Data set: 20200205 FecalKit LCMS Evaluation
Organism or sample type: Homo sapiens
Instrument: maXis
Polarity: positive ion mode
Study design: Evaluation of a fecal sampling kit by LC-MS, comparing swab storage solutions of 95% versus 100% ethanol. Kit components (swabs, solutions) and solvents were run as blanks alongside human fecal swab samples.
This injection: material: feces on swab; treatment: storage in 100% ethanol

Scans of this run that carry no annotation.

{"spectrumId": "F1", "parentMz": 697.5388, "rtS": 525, "peaks": [[697.5400, 100], [323.2467, 4], [695.5288, 4], [414.2942, 3], [678.5844, 2], [694.5427, 2], [412.2754, 1], [397.2574, 1], [339.2392, 1], [416.3061, 1], [415.2974, 1], [676.5714, 1], [680.5932, 1], [413.2708, 1], [161.1108, 1], [679.5775, 1], [255.1959, 1], [359.2763, 1]]}

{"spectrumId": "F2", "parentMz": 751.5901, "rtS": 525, "peaks": [[357.2700, 100], [358.2735, 25], [359.2803, 9], [347.1732, 8], [715.5718, 7], [339.2580, 5], [345.1568, 5], [694.5753, 5], [195.1191, 5], [261.1714, 4], [733.5817, 4], [147.0927, 4], [221.1368, 3], [348.1816, 3], [247.1562, 3], [255.1973, 3], [375.2856, 3], [716.5790, 3], [340.2610, 3], [161.1105, 3], [135.0909, 3], [215.1607, 3]]}

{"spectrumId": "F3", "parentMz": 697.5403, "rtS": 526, "peaks": [[697.5392, 100], [695.5267, 8], [414.2931, 4], [323.2429, 4], [416.3091, 2], [694.5756, 2], [413.2834, 2], [324.2457, 2], [412.2756, 1], [680.5986, 1], [415.2921, 1], [679.5704, 1], [677.5687, 1], [321.2293, 1], [337.2412, 1], [676.5664, 1], [255.1962, 1], [339.2498, 1], [681.5999, 1], [678.5621, 1], [322.2331, 1], [397.2752, 1]]}

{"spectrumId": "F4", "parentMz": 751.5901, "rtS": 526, "peaks": [[357.2701, 100], [358.2734, 27], [347.1728, 15], [359.2838, 14], [715.5707, 11], [694.5772, 8], [161.1114, 8], [339.2571, 7], [716.5707, 7], [135.0929, 7], [255.1967, 6], [360.2863, 5], [149.1096, 5], [215.1630, 5], [195.1205, 5], [375.2830, 4], [147.0930, 4], [221.1377, 4], [263.1845, 4], [175.1278, 3], [163.1254, 3], [243.1922, 3]]}

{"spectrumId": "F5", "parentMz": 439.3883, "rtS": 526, "peaks": [[439.3870, 100], [421.3784, 47], [109.0744, 38], [149.1104, 37], [135.0924, 28], [123.0904, 27], [95.0559, 21], [147.0923, 21], [205.1790, 18], [121.0766, 18], [189.1416, 17], [107.0568, 17], [119.0590, 16], [219.1569, 16], [219.1916, 16], [161.1102, 15], [159.0976, 15], [145.0769, 14], [163.1256, 14], [231.1972, 14], [217.1798, 13], [137.1083, 12]]}

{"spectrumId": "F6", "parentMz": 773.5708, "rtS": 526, "peaks": [[773.5720, 100], [415.2748, 22], [357.2699, 5], [416.2768, 4], [713.5895, 3], [358.2713, 3], [771.5656, 3], [715.5735, 2], [359.2831, 2], [341.2698, 2], [712.5929, 2], [716.5747, 2], [375.2899, 1], [770.5984, 1], [733.5916, 1], [417.2760, 1], [147.0927, 1], [161.1093, 1], [769.5967, 1], [159.0934, 1], [694.5720, 1], [339.2572, 1]]}

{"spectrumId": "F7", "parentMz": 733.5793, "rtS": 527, "peaks": [[357.2699, 100], [359.2840, 31], [358.2734, 25], [715.5646, 18], [716.5745, 10], [360.2896, 7], [339.2576, 7], [149.1089, 6], [195.1195, 5], [135.0923, 5], [249.1704, 5], [341.2752, 4], [717.5731, 4], [163.1273, 4], [215.1614, 3], [375.2783, 3], [175.1277, 3], [263.1855, 3], [121.0768, 3], [203.1621, 3], [189.1449, 3], [733.5795, 3]]}

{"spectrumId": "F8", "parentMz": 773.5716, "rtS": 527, "peaks": [[773.5716, 100], [415.2749, 25], [357.2713, 5], [416.2815, 5], [358.2747, 3], [771.5770, 2], [716.5724, 2], [433.2827, 1], [359.2845, 1], [417.2823, 1], [770.6077, 1], [339.2580, 1], [770.5069, 1], [715.5613, 1], [712.5859, 1], [733.5794, 1], [713.5879, 1], [177.1425, 1], [323.2626, 1], [360.2816, 1], [769.5096, 1], [135.0923, 1]]}

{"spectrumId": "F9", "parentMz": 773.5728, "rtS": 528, "peaks": [[773.5723, 100], [415.2750, 19], [416.2770, 6], [357.2680, 4], [359.2818, 2], [712.5919, 2], [771.5348, 2], [358.2745, 2], [771.5969, 2], [255.1955, 2], [161.1110, 2], [715.5662, 1], [716.5718, 1], [163.1275, 1], [433.2788, 1], [770.5908, 1], [754.5963, 1], [603.4471, 1], [360.2844, 1], [210.1386, 1], [770.5278, 1], [345.2350, 1]]}

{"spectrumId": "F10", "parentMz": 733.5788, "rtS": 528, "peaks": [[357.2706, 100], [359.2841, 29], [358.2748, 21], [715.5684, 18], [360.2894, 8], [716.5734, 7], [135.0922, 7], [195.1190, 6], [149.1091, 6], [339.2554, 6], [221.1388, 5], [249.1693, 5], [121.0740, 5], [375.2837, 4], [247.1555, 4], [177.1449, 4], [189.1431, 3], [341.2713, 3], [201.1453, 3], [243.1965, 3], [203.1571, 3], [163.1240, 3]]}

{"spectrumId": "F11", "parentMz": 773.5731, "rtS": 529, "peaks": [[773.5715, 100], [415.2745, 20], [416.2769, 6], [712.5923, 4], [358.2775, 3], [771.5536, 3], [357.2702, 3], [771.5961, 3], [713.5908, 2], [359.2874, 2], [255.2017, 2], [771.5038, 2], [770.5966, 2], [770.5194, 2], [769.6135, 2], [716.5742, 2], [603.4279, 2], [147.0948, 2], [235.1484, 1], [149.1091, 1], [161.1081, 1], [135.0929, 1]]}

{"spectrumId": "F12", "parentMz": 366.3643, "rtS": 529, "peaks": [[366.3646, 100], [349.3402, 23], [95.0559, 13], [83.0530, 11], [111.0899, 9], [226.1982, 8], [109.0740, 7], [85.0719, 6], [153.0663, 6], [111.0520, 5], [331.3207, 5], [98.0758, 5], [185.0858, 5], [97.0709, 5], [114.0649, 5], [139.0861, 4], [128.0818, 4], [149.1086, 4], [184.1449, 4], [309.1271, 4], [165.0679, 4], [187.1013, 3]]}

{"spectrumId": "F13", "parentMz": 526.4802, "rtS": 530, "peaks": [[236.2215, 100], [508.4683, 52], [509.4715, 22], [490.4594, 21], [224.2201, 17], [237.2225, 17], [491.4628, 12], [254.2332, 10], [478.4490, 3], [479.4673, 3], [523.6044, 3], [225.2247, 3], [95.0568, 3], [219.1915, 3], [181.0679, 3], [510.4864, 3], [205.0647, 2], [373.4353, 2]]}

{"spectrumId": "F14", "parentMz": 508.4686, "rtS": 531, "peaks": [[236.2218, 100], [508.4697, 41], [490.4619, 20], [237.2263, 17], [506.5285, 13], [224.2220, 12], [491.4719, 11], [254.2323, 10], [142.0055, 8], [283.2438, 7], [478.4555, 6], [237.0988, 5], [123.0509, 5], [506.4583, 4], [183.0332, 4], [381.1719, 4], [145.0812, 4], [281.0847, 4], [505.3767, 4], [369.3435, 4], [255.2372, 3], [172.9643, 3]]}

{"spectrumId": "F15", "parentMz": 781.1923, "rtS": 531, "peaks": [[781.1885, 100], [372.0936, 11], [355.0605, 8], [371.0974, 7], [779.6093, 6], [779.5507, 6], [297.0702, 5], [777.6086, 5], [299.0517, 5], [373.0908, 4], [505.1063, 4], [356.0605, 4], [778.5974, 4], [447.1162, 4], [357.0553, 4], [282.0383, 3], [445.1204, 3], [223.0451, 3], [448.1091, 3], [778.5408, 3], [374.0878, 3], [281.0329, 3]]}

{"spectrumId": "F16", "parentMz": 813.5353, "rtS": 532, "peaks": [[813.5353, 100], [753.5159, 5], [711.4951, 3], [811.6164, 2], [754.5221, 2], [433.2585, 1], [811.5224, 1], [405.1446, 1], [712.4984, 1], [713.4963, 1], [735.5089, 1], [756.6007, 1], [413.1732, 1], [755.5000, 1], [811.9717, 1], [652.4653, 1], [811.3636, 1], [560.3567, 1], [401.2640, 1], [756.5037, 1], [497.4372, 1], [207.0853, 1]]}

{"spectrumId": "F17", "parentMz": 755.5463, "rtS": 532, "peaks": [[347.1731, 100], [182.0347, 53], [266.1349, 38], [195.0431, 35], [255.1953, 34], [755.5464, 33], [418.2609, 25], [694.5815, 25], [752.5824, 24], [753.5872, 23], [692.5634, 20], [695.5818, 20], [696.5969, 18], [348.1718, 18], [753.5188, 11], [361.1835, 11], [349.1842, 10], [165.0317, 10], [419.2628, 10], [711.3839, 9], [676.5630, 9], [193.1014, 7]]}

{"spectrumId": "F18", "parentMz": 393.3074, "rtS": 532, "peaks": [[393.3054, 100], [268.1667, 29], [391.2368, 8], [269.1689, 8], [215.1280, 6], [124.0631, 5], [349.3329, 5], [333.1311, 5], [251.0748, 5], [241.1497, 4], [147.0984, 4], [267.1622, 4], [254.1520, 4], [207.1079, 4], [391.3567, 4], [81.0376, 4], [391.2037, 4], [226.1531, 4], [253.1433, 4], [321.1966, 4], [186.1168, 4], [193.0649, 4]]}

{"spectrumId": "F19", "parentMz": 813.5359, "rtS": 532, "peaks": [[813.5348, 100], [711.5070, 5], [753.5106, 4], [811.6064, 2], [735.5096, 1], [712.5001, 1], [811.5195, 1], [435.2547, 1], [175.1113, 1], [417.2564, 1], [302.2480, 1], [754.5126, 1], [311.8583, 1], [756.5115, 1], [109.0733, 1], [303.1570, 1], [809.5366, 1]]}

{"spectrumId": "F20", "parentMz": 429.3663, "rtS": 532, "peaks": [[429.3667, 100], [165.0695, 57], [427.2256, 13], [166.0735, 10], [163.0877, 10], [175.0907, 9], [177.0737, 9], [205.1036, 6], [220.1232, 6], [191.0912, 5], [81.0354, 4], [373.2975, 4], [411.3511, 4], [179.0894, 3], [149.0643, 3], [95.0566, 3], [213.1474, 3], [219.1098, 3], [160.0665, 3], [206.1066, 3], [110.0772, 3], [427.2931, 3]]}

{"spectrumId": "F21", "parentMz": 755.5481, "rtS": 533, "peaks": [[347.1732, 100], [255.1959, 42], [694.5772, 38], [753.5849, 36], [266.1380, 35], [752.5799, 35], [418.2641, 34], [182.0369, 32], [692.5648, 29], [753.5223, 28], [345.1600, 22], [695.5783, 21], [433.2508, 16], [147.0916, 16], [711.3808, 16], [161.1124, 15], [348.1745, 14], [195.0454, 13], [696.5838, 12], [693.5662, 12], [674.5518, 10], [178.1001, 9]]}

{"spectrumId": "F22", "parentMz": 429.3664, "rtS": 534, "peaks": [[429.3668, 100], [165.0700, 46], [205.1049, 7], [191.0876, 6], [163.0905, 6], [177.0712, 5], [166.0724, 4], [219.1200, 4], [175.0907, 4], [149.0743, 4], [215.1226, 2], [401.3302, 2], [176.0615, 2], [137.0723, 2], [427.2941, 2], [83.0565, 2], [427.2265, 2], [233.1360, 2], [81.0381, 2], [192.0891, 2], [411.3545, 2], [187.0923, 2]]}

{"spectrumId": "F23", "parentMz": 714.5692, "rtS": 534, "peaks": [[414.2944, 100], [415.2982, 33], [416.3071, 22], [339.2579, 17], [321.2504, 11], [696.5625, 9], [556.5281, 6], [159.0968, 6], [538.5185, 6], [135.0904, 5], [147.0919, 5], [215.1622, 5], [255.1942, 4], [305.1626, 4], [173.1080, 4], [694.5848, 4], [428.2720, 4], [340.2554, 4], [266.2690, 4], [201.1453, 4], [211.1337, 3], [216.1671, 3]]}

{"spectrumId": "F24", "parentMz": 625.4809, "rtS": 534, "peaks": [[622.0283, 100], [625.4811, 43], [623.0318, 24], [623.4623, 7], [540.0054, 5], [331.9406, 5], [227.9107, 4], [145.0382, 4], [289.9268, 4], [237.2046, 4], [351.9528, 4], [274.9192, 3], [477.9867, 3], [609.4836, 3], [294.2300, 3], [393.9626, 3], [349.9545, 3], [415.9660, 3], [290.9143, 2], [269.9266, 2], [455.9841, 2], [541.0014, 2]]}

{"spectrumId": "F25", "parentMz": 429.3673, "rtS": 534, "peaks": [[429.3671, 100], [165.0694, 46], [205.1035, 8], [163.0908, 8], [177.0696, 6], [191.0856, 5], [219.1197, 5], [149.0721, 4], [166.0727, 4], [175.0898, 3], [411.3554, 3], [401.3309, 2], [303.2235, 2], [261.1690, 2], [317.2360, 2], [189.1091, 2], [176.0616, 2], [109.0729, 2], [123.0895, 2], [164.0920, 1], [137.0725, 1], [233.1367, 1]]}

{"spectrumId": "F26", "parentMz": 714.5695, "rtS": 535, "peaks": [[414.2958, 100], [415.3000, 27], [339.2595, 19], [556.5300, 19], [538.5178, 15], [321.2460, 13], [416.3047, 11], [712.5786, 9], [177.1061, 9], [159.0961, 7], [711.5378, 7], [305.1602, 6], [135.0918, 6], [694.5742, 6], [696.5895, 6], [266.2701, 5], [557.5389, 5], [255.1942, 5], [199.1285, 5], [215.1636, 5], [714.5777, 5], [539.5183, 4]]}

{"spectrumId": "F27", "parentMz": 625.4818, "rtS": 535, "peaks": [[622.0283, 100], [625.4800, 40], [623.0353, 26], [623.4666, 9], [539.9998, 7], [609.4825, 4], [294.2331, 4], [228.8923, 3], [227.9057, 3], [455.9856, 3], [475.9831, 3], [229.9045, 2], [477.9792, 2], [331.9416, 2], [393.9609, 2]]}

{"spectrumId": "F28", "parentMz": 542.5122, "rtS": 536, "peaks": [[542.5127, 100], [524.5007, 61], [525.5026, 19], [270.2654, 12], [506.4923, 11], [252.2529, 10], [256.2482, 7], [271.2699, 4], [526.5092, 4], [238.2382, 4], [240.2537, 3], [288.2806, 3], [523.4685, 3], [257.2541, 2], [507.4883, 2], [540.4421, 2], [540.4965, 2], [95.0564, 2], [282.2627, 2], [109.0727, 2], [316.2587, 2], [254.2344, 2]]}

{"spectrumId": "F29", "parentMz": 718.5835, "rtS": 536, "peaks": [[556.5303, 100], [414.2942, 65], [538.5159, 52], [415.2960, 48], [557.5339, 32], [539.5162, 26], [416.3046, 25], [266.2702, 17], [284.2800, 14], [272.2426, 12], [121.0772, 10], [199.1297, 10], [716.8124, 10], [716.5383, 9], [716.5994, 8], [558.5334, 8], [254.2642, 7], [520.5096, 7], [540.5308, 7], [715.5540, 7], [76.0055, 6], [322.2500, 6]]}

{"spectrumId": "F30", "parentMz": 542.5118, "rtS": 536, "peaks": [[542.5112, 100], [524.5008, 54], [525.5040, 23], [270.2644, 17], [506.4895, 11], [252.2528, 9], [256.2489, 6], [238.2394, 3], [271.2673, 3], [526.5043, 3], [81.0398, 3], [507.4919, 3], [540.5070, 2], [240.2510, 2], [522.4862, 2], [83.0550, 2], [274.2653, 2], [95.0557, 2], [109.0729, 2], [288.2780, 2], [226.2359, 2], [312.2734, 1]]}

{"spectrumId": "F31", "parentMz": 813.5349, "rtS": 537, "peaks": [[813.5351, 100], [711.5007, 5], [712.4973, 3], [810.2100, 2], [811.5970, 2], [435.2501, 2], [735.5097, 1], [736.4959, 1], [676.4535, 1], [810.5219, 1], [436.2479, 1], [646.5063, 1], [159.0551, 1], [754.5218, 1], [133.0740, 1], [135.0920, 1], [497.3149, 1], [455.2144, 1], [753.5196, 1], [711.5743, 1], [263.2466, 1], [241.0952, 1]]}

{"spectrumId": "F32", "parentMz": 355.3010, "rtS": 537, "peaks": [[355.3018, 100], [187.1030, 42], [186.0972, 7], [353.1495, 5], [173.0842, 4], [188.1072, 4], [340.2762, 4], [213.1220, 4], [185.0879, 4], [200.1099, 3], [199.1036, 3], [172.0758, 2], [102.0063, 2], [341.2834, 2], [201.1137, 1], [215.1667, 1], [145.0786, 1], [353.1840, 1], [265.1874, 1], [193.1758, 1], [353.0963, 1], [189.1162, 1]]}

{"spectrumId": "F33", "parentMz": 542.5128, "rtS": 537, "peaks": [[542.5126, 100], [524.5010, 61], [525.5043, 22], [270.2649, 16], [252.2536, 15], [256.2491, 11], [506.4931, 10], [271.2728, 4], [288.2820, 4], [540.4915, 4], [238.2346, 4], [254.2337, 3], [526.5076, 3], [522.4854, 3], [312.2771, 3], [253.2619, 3], [507.4944, 3], [240.2542, 3], [109.0734, 2], [257.2548, 2], [284.2841, 2], [539.2795, 2]]}

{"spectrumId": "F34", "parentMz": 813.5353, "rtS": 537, "peaks": [[813.5364, 100], [711.5081, 8], [425.2944, 4], [415.2663, 4], [811.5970, 4], [712.4908, 3], [435.2518, 2], [809.5302, 2], [810.6689, 2], [121.0748, 2], [809.8697, 2], [736.4963, 2], [810.5621, 2], [676.4616, 2], [401.2566, 1], [663.8136, 1], [809.5808, 1], [753.5057, 1], [423.3456, 1], [811.4966, 1], [399.2560, 1], [301.2445, 1]]}

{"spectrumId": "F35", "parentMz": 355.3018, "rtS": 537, "peaks": [[355.3015, 100], [187.1036, 41], [186.0947, 8], [188.1040, 7], [199.1053, 6], [213.1237, 4], [340.2832, 4], [200.1152, 4], [353.1506, 4], [185.0850, 3], [353.1124, 3], [237.0868, 2], [172.0820, 2], [353.2248, 2], [341.2752, 2], [173.0903, 2], [119.0573, 2], [174.0897, 2], [255.8827, 1], [112.0917, 1], [164.0947, 1], [93.0385, 1]]}

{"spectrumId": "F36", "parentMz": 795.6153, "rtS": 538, "peaks": [[385.3047, 100], [357.2720, 73], [386.3052, 32], [795.6163, 21], [759.5988, 20], [203.1291, 12], [340.2594, 12], [792.5698, 12], [793.6079, 11], [135.0932, 11], [201.1447, 11], [793.5901, 10], [777.6158, 9], [358.2737, 8], [243.1927, 8], [756.5063, 8], [793.5394, 8], [175.0924, 8], [215.1603, 8], [161.1113, 8], [150.1125, 8], [742.5939, 8]]}

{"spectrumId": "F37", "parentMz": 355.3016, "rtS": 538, "peaks": [[355.3014, 100], [187.1043, 26], [109.0748, 9], [353.1570, 9], [353.1886, 5], [199.1030, 5], [261.1673, 4], [214.1315, 4], [174.0926, 3], [123.0558, 3], [172.0766, 3], [111.0541, 3], [202.0494, 3], [173.0760, 3], [145.0818, 3], [217.1780, 3], [338.2808, 3], [158.0585, 3], [213.1123, 3], [101.0319, 3], [144.0630, 3], [181.0614, 3]]}

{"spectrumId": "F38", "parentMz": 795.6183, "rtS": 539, "peaks": [[385.3023, 100], [357.2700, 48], [386.3018, 23], [795.6206, 16], [358.2762, 14], [777.5999, 13], [339.2571, 12], [215.1601, 9], [742.5761, 9], [403.3130, 7], [793.5799, 6], [759.6064, 6], [625.4714, 6], [99.0490, 6], [149.1108, 5], [778.6260, 5], [181.1031, 5], [119.0563, 5], [793.6399, 5], [387.3050, 5], [760.6016, 5], [177.1421, 5]]}

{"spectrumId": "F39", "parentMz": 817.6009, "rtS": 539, "peaks": [[817.5997, 100], [814.5377, 37], [425.2972, 25], [813.5396, 17], [426.2989, 16], [815.5862, 14], [815.5535, 13], [415.2737, 7], [531.3965, 5], [181.0612, 5], [796.6368, 4], [295.1436, 4], [163.0453, 4], [813.6120, 4], [634.5348, 4], [157.0945, 4], [815.3467, 4], [754.5336, 4], [735.4966, 4], [815.6741, 4], [480.9184, 4], [675.5072, 4]]}

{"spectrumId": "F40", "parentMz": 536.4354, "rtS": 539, "peaks": [[536.4368, 100], [444.3708, 57], [445.3722, 22], [119.0586, 15], [175.1269, 12], [171.0947, 11], [109.0733, 10], [446.3734, 10], [187.1271, 9], [145.0782, 9], [201.1449, 9], [197.1137, 8], [185.1123, 8], [211.1276, 8], [225.1497, 8], [209.1136, 8], [157.0810, 8], [142.0518, 7], [195.0995, 7], [137.1080, 6], [183.0969, 6], [107.0577, 6]]}

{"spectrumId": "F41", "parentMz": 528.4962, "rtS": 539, "peaks": [[510.4839, 100], [528.4966, 68], [511.4885, 35], [256.2480, 22], [238.2376, 13], [239.2397, 13], [492.4807, 9], [270.2656, 9], [272.2424, 9], [226.2395, 9], [252.2530, 9], [526.2859, 8], [485.2984, 7], [312.2416, 7], [512.4903, 7], [330.2558, 7], [109.0726, 6], [83.0533, 5], [316.2300, 5], [97.0688, 5], [148.9870, 5], [267.1053, 4]]}

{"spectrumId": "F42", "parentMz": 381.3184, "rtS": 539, "peaks": [[381.3219, 100], [187.1035, 53], [188.1061, 10], [199.1044, 9], [379.2034, 7], [213.1230, 7], [379.3083, 7], [200.1114, 6], [185.0864, 6], [247.2283, 4], [186.0956, 4], [209.0522, 4], [173.0890, 4], [172.0835, 3], [366.2932, 3], [295.1431, 3], [379.2407, 3], [340.3444, 3], [211.1074, 3], [363.3092, 3], [321.1240, 3], [138.0754, 3]]}

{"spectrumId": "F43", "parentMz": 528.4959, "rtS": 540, "peaks": [[510.4844, 100], [528.4952, 75], [511.4863, 39], [238.2375, 33], [256.2488, 30], [492.4680, 16], [226.2358, 15], [272.2435, 9], [266.2424, 8], [512.4874, 7], [239.2436, 6], [101.0413, 6], [237.1310, 5], [274.2626, 5], [526.3024, 5], [109.0725, 5], [173.0740, 4], [459.2015, 4], [525.2330, 4], [271.1055, 4], [526.4929, 4], [81.0377, 4]]}

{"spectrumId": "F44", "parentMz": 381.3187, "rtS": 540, "peaks": [[381.3199, 100], [187.1034, 29], [199.1049, 9], [186.0948, 6], [188.1067, 6], [213.1194, 6], [200.1098, 5], [174.0928, 4], [189.1078, 3], [366.2943, 3], [379.2343, 2], [223.0823, 2], [171.0666, 2], [121.0408, 2], [172.0728, 2], [205.0883, 2], [239.1378, 2], [135.0679, 2], [340.3547, 2], [379.3004, 2], [379.1658, 2], [293.1248, 1]]}

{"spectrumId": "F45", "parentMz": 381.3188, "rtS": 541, "peaks": [[381.3195, 100], [187.1027, 23], [199.1075, 4], [186.0960, 4], [200.1107, 4], [213.1228, 3], [185.0873, 3], [174.0940, 3], [366.2981, 3], [188.1046, 2], [367.2929, 2], [173.0889, 2], [211.1073, 2], [195.0818, 2], [227.1339, 1], [379.1636, 1], [214.1354, 1], [379.3040, 1], [172.0777, 1], [338.3408, 1], [237.0922, 1], [137.0316, 1]]}

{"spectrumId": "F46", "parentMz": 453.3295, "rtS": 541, "peaks": [[453.3283, 100], [187.0178, 54], [188.0222, 9], [451.2347, 5], [451.4047, 3], [237.0895, 3], [205.0321, 3], [451.3547, 2], [450.4149, 2], [237.1343, 2], [193.0673, 2], [221.0957, 2], [367.1627, 2], [219.0859, 2], [409.3824, 2], [123.0151, 2], [269.1243, 2], [179.0428, 2], [124.9958, 1], [199.0600, 1], [209.0875, 1], [313.1227, 1]]}

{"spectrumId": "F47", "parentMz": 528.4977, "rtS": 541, "peaks": [[510.4868, 100], [528.4942, 79], [511.4872, 28], [238.2368, 27], [256.2499, 20], [226.2371, 18], [492.4678, 9], [135.0922, 9], [274.2543, 8], [298.2312, 8], [312.2369, 7], [279.1480, 7], [525.3155, 7], [526.2867, 7], [457.3320, 6], [526.5052, 6], [272.2450, 6], [513.5021, 6], [512.4908, 5], [330.2371, 5], [525.3985, 5], [281.1194, 4]]}

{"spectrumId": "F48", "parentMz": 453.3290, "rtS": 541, "peaks": [[453.3291, 100], [187.0168, 50], [188.0223, 3], [451.2647, 3], [451.2345, 3], [450.3597, 2], [451.1866, 2], [451.3592, 2], [147.0906, 1], [323.1735, 1]]}

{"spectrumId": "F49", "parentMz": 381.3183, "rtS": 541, "peaks": [[381.3191, 100], [187.1029, 33], [186.0957, 9], [366.2901, 5], [172.0804, 3], [213.1266, 2], [188.1047, 2], [185.0889, 2], [199.1023, 2], [214.1288, 2], [200.1105, 2], [173.0908, 1], [379.2940, 1], [211.1052, 1], [379.2025, 1], [124.0618, 1], [247.2290, 1], [379.2462, 1], [160.0774, 1], [209.0636, 1], [161.0907, 1], [251.0745, 1]]}

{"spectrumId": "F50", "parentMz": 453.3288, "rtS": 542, "peaks": [[453.3284, 100], [187.0166, 47], [188.0205, 6], [451.2286, 2], [450.3602, 2], [451.2582, 2], [451.1996, 1], [189.0181, 1]]}

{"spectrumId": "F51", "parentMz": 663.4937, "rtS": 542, "peaks": [[663.4911, 100], [421.2588, 9], [660.5195, 8], [382.3338, 6], [661.5333, 5], [383.3361, 4], [576.4524, 4], [211.1369, 3], [465.3647, 3], [364.3262, 3], [645.4681, 3], [660.5955, 3], [380.3214, 3], [137.0335, 3], [253.8428, 3], [335.1937, 3], [660.4537, 2], [151.1378, 2], [138.0404, 2], [435.2787, 2], [648.5564, 2], [247.8144, 2]]}

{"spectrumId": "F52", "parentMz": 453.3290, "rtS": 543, "peaks": [[453.3294, 100], [187.0175, 50], [188.0211, 4], [451.2177, 2], [451.2495, 1]]}

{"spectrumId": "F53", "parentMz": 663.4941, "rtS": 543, "peaks": [[663.4929, 100], [421.2584, 6], [576.4574, 4], [660.5252, 3], [577.4703, 3], [661.5529, 3], [382.3372, 3], [403.2469, 3], [601.4968, 2], [661.5021, 2], [128.0064, 2], [185.0367, 2], [383.3452, 2], [334.2285, 2], [380.3226, 2], [364.3366, 2], [661.4213, 2], [362.3097, 2], [661.3156, 2], [410.2200, 2], [323.1293, 2], [627.4374, 2]]}

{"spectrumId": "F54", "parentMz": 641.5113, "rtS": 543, "peaks": [[294.2300, 100], [237.2052, 67], [623.5041, 62], [641.5133, 51], [145.0378, 49], [399.2784, 42], [312.2406, 32], [266.2313, 32], [338.3043, 31], [106.0224, 26], [381.2649, 26], [638.5849, 25], [344.2144, 22], [624.5057, 19], [639.5045, 19], [295.2370, 18], [639.5730, 18], [238.2088, 18], [330.2524, 17], [163.0512, 14], [358.2704, 12], [536.4713, 11]]}

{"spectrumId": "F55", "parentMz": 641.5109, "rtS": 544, "peaks": [[294.2304, 100], [623.5011, 50], [237.2054, 40], [399.2796, 31], [145.0372, 30], [641.5093, 27], [381.2648, 26], [295.2345, 24], [624.5075, 20], [330.2534, 20], [266.2355, 20], [536.4632, 17], [312.2433, 17], [106.0221, 15], [639.5721, 13], [638.5903, 12], [308.2450, 10], [338.3071, 10], [400.2851, 10], [238.2113, 8], [417.2872, 6], [603.4412, 6]]}

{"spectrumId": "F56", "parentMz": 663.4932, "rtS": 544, "peaks": [[663.4927, 100], [576.4588, 8], [334.2224, 5], [421.2587, 4], [645.4893, 3], [660.5416, 3], [661.5833, 3], [128.0067, 2], [661.5347, 2], [382.3398, 2], [422.2626, 1], [305.2387, 1], [357.2701, 1], [661.3284, 1], [646.4859, 1], [109.0714, 1], [577.4633, 1], [159.0950, 1], [135.0898, 1], [366.1941, 1], [383.3360, 1], [149.1112, 1]]}

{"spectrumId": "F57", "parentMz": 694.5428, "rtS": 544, "peaks": [[414.2944, 100], [415.2964, 28], [339.2600, 15], [694.5429, 11], [161.1105, 10], [175.1255, 9], [321.2483, 9], [158.0598, 7], [185.1110, 6], [147.0922, 6], [340.2625, 5], [159.0944, 5], [173.1112, 5], [145.0761, 5], [201.1436, 5], [81.0382, 5], [163.1256, 4], [135.0920, 4], [189.1420, 4], [416.3076, 4], [211.1293, 4], [692.5573, 4]]}

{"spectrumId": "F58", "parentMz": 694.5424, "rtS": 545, "peaks": [[414.2939, 100], [415.2974, 28], [339.2578, 13], [694.5473, 9], [416.3021, 6], [321.2488, 5], [161.1112, 5], [158.0592, 4], [201.1448, 4], [76.0083, 3], [175.1274, 3], [177.1065, 3], [147.0932, 3], [340.2649, 3], [676.5622, 3], [334.2285, 3], [135.0935, 3], [215.1620, 2], [145.0755, 2], [81.0383, 2], [213.1458, 2], [199.1310, 2]]}

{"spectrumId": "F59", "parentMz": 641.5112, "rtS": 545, "peaks": [[294.2314, 100], [237.2062, 64], [623.5026, 44], [145.0364, 40], [641.5132, 28], [266.2319, 27], [312.2436, 24], [338.3079, 22], [106.0217, 21], [399.2813, 21], [330.2552, 19], [381.2636, 16], [624.5091, 15], [536.4695, 13], [238.2117, 12], [638.5824, 11], [295.2381, 11], [417.2956, 11], [639.5662, 7], [358.2799, 7], [605.4528, 6], [400.2897, 6]]}

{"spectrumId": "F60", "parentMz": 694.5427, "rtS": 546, "peaks": [[414.2936, 100], [415.2959, 31], [339.2588, 16], [694.5415, 11], [321.2474, 7], [416.3022, 6], [161.1102, 5], [147.0932, 4], [159.0926, 4], [175.1278, 4], [158.0601, 4], [201.1447, 4], [678.5786, 3], [149.1093, 3], [185.1122, 3], [215.1590, 3], [121.0758, 3], [238.1306, 3], [334.2273, 3], [76.0067, 2], [340.2611, 2], [252.1423, 2]]}

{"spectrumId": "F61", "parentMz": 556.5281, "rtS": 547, "peaks": [[556.5290, 100], [538.5181, 50], [270.2641, 39], [536.5019, 31], [539.5186, 26], [252.2514, 22], [520.5088, 20], [537.5049, 16], [264.2535, 15], [265.2577, 13], [540.5226, 10], [268.2503, 9], [554.5150, 8], [521.5089, 7], [518.4934, 7], [312.2746, 5], [282.2674, 5], [553.2618, 5], [271.2702, 4], [506.4953, 4], [83.0536, 4], [519.4923, 4]]}

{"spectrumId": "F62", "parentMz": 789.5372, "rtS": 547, "peaks": [[789.5326, 100], [729.5074, 7], [687.5006, 6], [786.6013, 5], [117.0629, 5], [787.5476, 3], [785.5950, 3], [688.5149, 3], [205.1037, 3], [730.5021, 2], [543.8467, 2], [323.1803, 2], [731.5132, 2], [786.5274, 2], [787.6143, 2], [711.5153, 2], [511.3622, 2], [284.2797, 2], [458.3084, 2], [736.5009, 2], [785.5237, 2], [108.0590, 2]]}

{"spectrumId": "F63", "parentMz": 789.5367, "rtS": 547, "peaks": [[789.5369, 100], [729.5171, 7], [687.4999, 6], [787.5869, 4], [688.4984, 2], [786.5560, 2], [626.5925, 2], [740.8911, 2], [689.5081, 2], [584.3972, 2], [284.2889, 2], [237.0976, 2], [606.6179, 2], [785.4908, 2], [204.0727, 2], [787.4758, 2], [732.5242, 2], [786.4423, 1], [731.4910, 1], [147.9825, 1], [108.0577, 1], [169.0811, 1]]}
